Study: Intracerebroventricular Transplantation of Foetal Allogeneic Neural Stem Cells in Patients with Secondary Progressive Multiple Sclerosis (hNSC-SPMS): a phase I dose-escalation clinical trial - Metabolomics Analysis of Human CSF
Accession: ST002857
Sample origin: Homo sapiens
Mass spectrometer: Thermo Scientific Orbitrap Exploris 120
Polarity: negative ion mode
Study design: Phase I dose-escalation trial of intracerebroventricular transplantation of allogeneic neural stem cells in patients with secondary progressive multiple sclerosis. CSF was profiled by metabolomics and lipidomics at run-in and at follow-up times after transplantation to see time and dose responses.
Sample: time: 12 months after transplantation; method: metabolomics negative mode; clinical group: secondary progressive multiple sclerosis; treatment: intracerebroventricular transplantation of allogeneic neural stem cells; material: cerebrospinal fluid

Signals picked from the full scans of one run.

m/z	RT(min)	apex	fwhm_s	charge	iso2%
800.144	3.08	8.4e4	2	-	-
807.067	3.08	7.6e4	1	-	-
376.279	3.08	7.4e4	5	-	-
464.113	3.08	1.4e5	6	-	-
138.860	3.08	7.5e4	6	-	-
468.290	3.08	6.0e4	3	-	-
522.137	3.09	3.2e5	11	-	-
136.863	3.09	2.7e5	13	-	-
867.187	3.09	7.7e4	7	-	-
118.970	3.09	7.4e4	6	-	-
818.592	3.09	6.5e4	4	-	-
155.002	3.09	5.6e5	11	-	-
524.063	3.09	9.6e4	2	-	-
871.165	3.09	9.0e4	2	-	-
171.103	3.09	7.8e4	9	-	-
523.062	3.09	1.6e5	2	-	-
160.937	3.09	1.1e5	5	-	-
329.288	3.09	6.6e4	10	-	-
255.088	3.09	6.4e4	9	-	-
221.121	3.10	6.7e5	11	1	-
523.133	3.10	2.2e5	5	-	-
129.056	3.10	1.0e5	11	-	-
357.014	3.10	1.0e5	5	-	-
447.136	3.10	9.9e4	2	-	-
535.413	3.10	9.2e4	8	-	-
474.388	3.10	8.7e4	4	-	-
366.222	3.10	8.0e4	4	-	-
821.566	3.10	7.5e4	7	-	-
806.106	3.10	6.3e4	3	-	-
424.074	3.10	6.1e4	11	-	-
884.112	3.10	3.0e5	2	1	60
593.373	3.10	2.3e5	4	-	-
745.118	3.10	2.1e5	2	1	38
365.164	3.10	1.4e5	11	-	-
298.047	3.10	1.3e5	7	-	-
783.092	3.10	1.2e5	2	1	-
781.094	3.10	1.2e5	1	-	-
782.094	3.10	1.2e5	1	-	-
940.054	3.10	1.2e5	1	1	-
939.053	3.10	1.1e5	1	-	-
349.055	3.10	9.8e4	10	-	-
141.017	3.11	1.3e6	5	-	-
821.117	3.11	6.7e5	2	1	69
242.176	3.11	1.4e5	2	-	-
149.061	3.11	8.9e4	11	-	-
316.075	3.11	8.1e4	6	-	-
172.958	3.11	7.9e4	4	-	-
315.058	3.11	6.8e4	4	-	-
376.297	3.11	5.6e5	11	1	-
385.118	3.11	5.4e5	2	1	11
445.139	3.11	5.3e5	2	1	-
89.024	3.11	4.0e5	11	-	-
180.034	3.11	1.5e5	12	-	-
93.021	3.11	1.2e5	4	-	-
525.112	3.11	1.0e5	11	-	-
792.576	3.11	7.4e4	4	-	-
266.151	3.11	6.8e4	7	-	-
351.052	3.11	6.3e4	2	-	-
179.056	3.11	6.3e4	2	-	-
445.085	3.12	1.2e6	2	1	21
299.026	3.12	9.1e5	2	-	-
224.028	3.12	8.1e5	5	-	-
365.218	3.12	6.2e5	10	-	-
371.066	3.12	4.3e5	2	1	-
374.044	3.12	4.1e5	2	-	-
375.042	3.12	3.4e5	2	-	-
519.391	3.12	2.8e5	11	1	-
473.385	3.12	2.1e5	5	-	-
536.381	3.12	2.0e5	10	1	-
241.039	3.12	1.9e5	2	-	-
447.064	3.12	1.8e5	4	-	-
505.106	3.12	1.4e5	1	-	-
465.307	3.12	1.3e5	4	-	-
449.294	3.12	1.2e5	9	-	-
421.095	3.12	1.0e5	2	-	-
534.355	3.12	9.2e4	4	-	-
702.597	3.12	9.0e4	3	-	-
241.217	3.12	7.8e4	5	-	-
463.096	3.12	7.8e4	2	-	-
481.061	3.12	7.8e4	1	-	-
226.025	3.12	7.5e4	2	-	-
240.081	3.12	7.4e4	9	-	-
115.040	3.12	7.4e4	11	-	-
421.148	3.12	7.1e4	11	-	-
167.020	3.12	6.4e4	2	-	-
143.991	3.12	6.3e4	10	-	-
194.906	3.12	6.1e4	5	-	-
371.138	3.12	6.1e4	11	-	-
491.359	3.12	4.5e5	2	1	-
467.314	3.12	2.5e5	2	-	-
519.104	3.12	1.9e5	2	1	-
300.026	3.12	1.7e5	3	-	-
845.610	3.12	1.4e5	3	1	-
469.312	3.12	9.2e4	2	-	-
526.109	3.12	8.5e4	4	-	-
163.040	3.12	8.0e4	10	-	-
119.933	3.12	7.9e4	8	-	-
136.893	3.12	7.4e4	4	-	-
159.066	3.12	6.4e4	9	-	-
965.195	3.12	6.3e4	3	-	-
